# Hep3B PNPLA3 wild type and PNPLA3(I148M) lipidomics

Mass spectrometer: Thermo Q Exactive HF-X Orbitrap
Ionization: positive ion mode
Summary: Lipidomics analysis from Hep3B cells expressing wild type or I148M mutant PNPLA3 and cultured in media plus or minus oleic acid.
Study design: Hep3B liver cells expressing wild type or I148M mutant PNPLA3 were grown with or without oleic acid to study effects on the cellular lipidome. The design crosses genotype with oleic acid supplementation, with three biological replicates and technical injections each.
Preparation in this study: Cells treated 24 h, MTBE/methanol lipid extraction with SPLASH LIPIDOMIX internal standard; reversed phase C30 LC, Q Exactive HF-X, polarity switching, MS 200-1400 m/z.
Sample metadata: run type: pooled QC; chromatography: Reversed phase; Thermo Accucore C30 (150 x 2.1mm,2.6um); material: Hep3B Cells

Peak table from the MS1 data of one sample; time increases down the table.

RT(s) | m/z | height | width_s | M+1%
969 | 894.6850 | 6.3e5 | 20 | -
970 | 664.6220 | 6.4e5 | 4 | -
970 | 646.6122 | 5.8e5 | 8 | -
970 | 810.6824 | 3.3e6 | 5 | 57
970 | 1152.7973 | 3.3e6 | 5 | 73
970 | 832.6632 | 2.2e6 | 6 | 50
970 | 794.6060 | 5.7e5 | 7 | 61
971 | 893.6815 | 1.8e6 | 17 | -
971 | 598.5916 | 7.0e5 | 5 | 33
971 | 716.6209 | 6.8e5 | 7 | -
971 | 721.5758 | 5.8e5 | 6 | -
972 | 1162.8180 | 2.1e6 | 6 | 64
972 | 695.5579 | 1.3e6 | 5 | 39
972 | 690.6024 | 1.3e6 | 5 | 49
972 | 1179.8450 | 5.7e5 | 5 | 53
973 | 742.6337 | 8.1e5 | 6 | -
975 | 669.5423 | 1.3e6 | 5 | 44
975 | 664.5871 | 1.1e6 | 5 | -
975 | 743.6386 | 6.4e5 | 12 | 26
977 | 747.6621 | 6.8e5 | 27 | -
978 | 771.6101 | 1.8e6 | 10 | 45
978 | 1028.9164 | 1.0e6 | 30 | 41
978 | 792.6712 | 3.6e6 | 13 | 72
978 | 766.6548 | 2.5e6 | 10 | 58
978 | 797.6256 | 2.2e6 | 12 | 58
978 | 819.6865 | 1.2e6 | 10 | 47
978 | 682.6111 | 9.4e5 | 6 | -
978 | 493.3882 | 6.2e5 | 12 | 51
979 | 590.5865 | 2.4e6 | 10 | 41
979 | 608.5972 | 2.2e6 | 10 | 46
979 | 630.5791 | 2.1e6 | 9 | 41
979 | 730.6594 | 1.2e6 | 31 | -
979 | 1008.2889 | 1.0e6 | 6 | 75
979 | 660.6285 | 8.5e5 | 7 | 50
979 | 1007.2881 | 7.9e5 | 6 | -
979 | 813.5958 | 7.0e5 | 12 | 53
979 | 652.6342 | 6.5e5 | 8 | -
980 | 980.2774 | 6.8e6 | 6 | 96
980 | 868.6780 | 1.7e6 | 37 | -
980 | 837.6768 | 1.6e6 | 13 | 31
980 | 642.6183 | 7.0e5 | 6 | 36
981 | 800.6152 | 1.7e6 | 8 | 60
981 | 508.5450 | 7.5e5 | 6 | -
981 | 740.6387 | 7.3e5 | 12 | 69
982 | 572.5765 | 7.6e5 | 6 | 34
983 | 721.5750 | 7.4e5 | 5 | 48
984 | 716.6200 | 7.9e5 | 10 | -
985 | 939.8478 | 3.8e6 | 7 | 69
985 | 866.6625 | 1.1e6 | 17 | 55
985 | 990.7441 | 9.0e5 | 9 | 63
985 | 956.8748 | 8.1e5 | 7 | 52
986 | 852.6424 | 1.1e6 | 7 | 55
986 | 868.7235 | 6.9e5 | 5 | 69
986 | 1177.8297 | 5.6e5 | 5 | 84
987 | 1294.1112 | 6.3e6 | 5 | 85
987 | 313.2733 | 4.2e6 | 10 | 21
987 | 815.6367 | 9.4e5 | 14 | -
987 | 919.8787 | 6.7e5 | 7 | -
987 | 656.5860 | 6.2e5 | 4 | -
988 | 1153.8287 | 5.8e6 | 5 | 71
988 | 1158.7841 | 3.4e6 | 5 | 64
988 | 846.6228 | 2.1e6 | 33 | -
988 | 632.6331 | 2.1e6 | 5 | 52
988 | 832.6212 | 1.9e6 | 6 | 61
988 | 1118.7914 | 1.7e6 | 5 | 72
988 | 1289.1560 | 1.4e6 | 6 | 105
988 | 693.6129 | 1.3e6 | 5 | 41
988 | 842.7114 | 7.5e5 | 8 | 46
988 | 1310.0845 | 6.5e5 | 6 | 84
988 | 330.2636 | 6.0e5 | 10 | -
989 | 1320.1267 | 7.0e6 | 5 | 92
989 | 649.5763 | 2.2e6 | 5 | 43
989 | 1315.1716 | 2.0e6 | 5 | 114
989 | 869.6813 | 8.6e5 | 38 | -
989 | 841.7145 | 7.8e5 | 12 | -
989 | 1336.1010 | 6.6e5 | 5 | 103
989 | 902.8169 | 5.9e5 | 16 | -
989 | 648.6281 | 2.8e6 | 5 | 45
989 | 630.6178 | 2.0e6 | 5 | 49
989 | 684.6113 | 1.3e6 | 154 | -
989 | 246.1011 | 1.3e6 | 355 | -
989 | 862.6288 | 5.9e5 | 5 | 61
990 | 1268.0954 | 4.7e6 | 11 | 82
990 | 1263.1412 | 9.8e5 | 6 | 99
990 | 791.6896 | 7.4e5 | 11 | -
990 | 670.6072 | 5.8e5 | 5 | -
991 | 616.6023 | 6.4e6 | 6 | 45
991 | 798.6811 | 6.3e6 | 7 | 50
991 | 579.5342 | 4.5e6 | 5 | 39
991 | 1216.0643 | 3.2e6 | 5 | 75
991 | 635.5006 | 2.5e6 | 6 | 40
991 | 780.6706 | 1.8e6 | 7 | 62
991 | 820.6615 | 1.2e6 | 8 | 53
991 | 1211.1100 | 7.1e5 | 5 | -
991 | 703.6543 | 6.7e5 | 88 | -
992 | 605.5499 | 6.3e6 | 5 | 43
992 | 1242.0802 | 5.1e6 | 5 | 84
992 | 656.5949 | 2.4e6 | 5 | -
992 | 830.7072 | 1.7e6 | 5 | 43
992 | 1237.1253 | 1.5e6 | 5 | 86
992 | 965.8633 | 6.8e5 | 8 | 66
992 | 854.7069 | 6.8e5 | 5 | -
993 | 661.5162 | 4.6e6 | 6 | 44
993 | 790.6861 | 2.4e6 | 18 | -
993 | 700.6060 | 9.3e5 | 86 | -
993 | 623.5604 | 6.5e5 | 5 | -
993 | 1258.0543 | 6.4e5 | 5 | -
994 | 352.2454 | 7.6e5 | 192 | -
995 | 732.5892 | 6.9e5 | 9 | 45
997 | 826.6298 | 1.0e6 | 9 | 51
998 | 758.6055 | 1.8e6 | 8 | 47
998 | 692.6179 | 1.3e6 | 6 | 44
998 | 697.5734 | 9.4e5 | 6 | 40
999 | 580.6023 | 2.7e6 | 5 | 49
999 | 707.4905 | 5.8e5 | 128 | -
1000 | 684.6508 | 6.6e5 | 5 | -
1001 | 1318.2321 | 7.0e6 | 5 | 86
1001 | 686.5845 | 4.4e6 | 6 | 43
1001 | 612.6074 | 3.2e6 | 5 | 48
1001 | 1296.2506 | 2.7e6 | 4 | 94
1001 | 654.6119 | 1.5e6 | 6 | 47
1001 | 264.2682 | 1.3e6 | 5 | -
1001 | 1302.2443 | 1.2e6 | 5 | 90
1001 | 850.6289 | 9.2e5 | 6 | 53
1001 | 706.6812 | 8.7e5 | 6 | -
1001 | 707.7020 | 7.2e5 | 5 | 59
1002 | 974.7492 | 3.3e6 | 5 | 67
1002 | 676.6711 | 1.6e6 | 6 | 40
1002 | 654.6382 | 6.6e5 | 7 | 62
1002 | 777.7792 | 6.5e5 | 5 | 50
1003 | 856.6778 | 7.7e5 | 17 | 46
1005 | 808.6207 | 2.6e6 | 6 | 49
1005 | 1011.9165 | 2.6e6 | 6 | 88
1005 | 724.6044 | 2.3e6 | 135 | -
1005 | 989.8613 | 1.8e6 | 7 | 74
1005 | 838.6304 | 1.6e6 | 6 | 55
1005 | 826.6670 | 7.0e5 | 53 | -
1005 | 986.9159 | 7.0e5 | 5 | -
1006 | 947.9108 | 3.5e6 | 6 | 60
1006 | 1026.9483 | 7.5e5 | 6 | -
1006 | 810.6818 | 7.4e5 | 5 | 60
1008 | 823.6660 | 1.8e6 | 17 | 53
1008 | 760.6205 | 5.8e5 | 8 | 38
1010 | 838.7117 | 2.1e6 | 6 | 59
1010 | 860.6938 | 6.7e5 | 5 | 65
1010 | 628.5993 | 2.5e6 | 6 | 44
1010 | 650.6562 | 1.7e6 | 5 | 45
1012 | 660.5685 | 1.7e6 | 6 | 40
1012 | 634.6131 | 6.3e5 | 6 | 50
1012 | 666.6518 | 4.3e6 | 6 | 42
1012 | 656.6334 | 8.8e5 | 7 | 45
1012 | 1266.2005 | 8.4e5 | 5 | 86
1012 | 586.5917 | 7.0e5 | 6 | 52
1013 | 674.6449 | 1.2e6 | 7 | 55
1013 | 714.6892 | 6.5e5 | 7 | 53
1013 | 697.6612 | 6.3e5 | 7 | -
1014 | 696.6255 | 9.4e5 | 7 | 40
1016 | 723.6012 | 4.4e6 | 205 | -
1017 | 745.6561 | 6.3e6 | 187 | 50
1017 | 1054.2962 | 3.6e6 | 5 | 102
1017 | 1102.8040 | 8.9e5 | 9 | 64
1017 | 850.6283 | 8.6e5 | 6 | 59
1017 | 1081.3061 | 5.6e5 | 5 | 105
1018 | 1150.8184 | 5.8e5 | 8 | 54
1019 | 636.6284 | 1.1e6 | 6 | -
1019 | 820.7034 | 5.7e5 | 14 | 79
1020 | 800.6504 | 9.6e5 | 17 | -
1020 | 662.6440 | 6.6e5 | 6 | -
1021 | 729.6598 | 2.6e6 | 188 | -
1021 | 751.5636 | 6.8e5 | 7 | 62
1022 | 708.6090 | 1.1e6 | 48 | 41
1023 | 876.6466 | 3.6e6 | 6 | 58
1024 | 834.6787 | 7.6e6 | 6 | 51
1025 | 654.6373 | 1.2e6 | 5 | 40
1026 | 692.6659 | 7.7e6 | 5 | 45
1026 | 686.5847 | 2.5e6 | 5 | 42
1026 | 1318.2322 | 2.0e6 | 5 | 102
1026 | 612.6076 | 1.3e6 | 5 | 55
1026 | 1296.2517 | 6.8e5 | 4 | 97
1026 | 780.6259 | 6.5e5 | 5 | 46
1026 | 863.6977 | 6.5e5 | 18 | 66
1027 | 876.6852 | 1.2e6 | 25 | 60
1027 | 383.3304 | 1.1e6 | 6 | -
1029 | 824.6129 | 6.9e5 | 7 | 66
1032 | 730.6603 | 1.1e6 | 155 | -
1032 | 1028.7884 | 6.6e5 | 9 | 60
1033 | 662.6441 | 2.0e6 | 6 | 55
1033 | 684.6251 | 1.6e6 | 4 | -
1033 | 727.5632 | 9.7e5 | 14 | 50
1034 | 644.6338 | 1.6e6 | 6 | 49
1034 | 624.6285 | 1.2e6 | 7 | 45
1036 | 844.6785 | 6.3e6 | 24 | 57
1036 | 892.6757 | 5.8e5 | 17 | 61
1037 | 803.6723 | 8.5e5 | 19 | -
1037 | 821.7075 | 5.7e5 | 15 | 44
1038 | 650.6419 | 9.0e5 | 6 | 62
1039 | 870.6939 | 7.9e6 | 18 | 57
1039 | 776.6523 | 2.2e6 | 21 | 51
1039 | 1026.9449 | 1.2e6 | 6 | 31
1039 | 878.6592 | 1.2e6 | 5 | 63
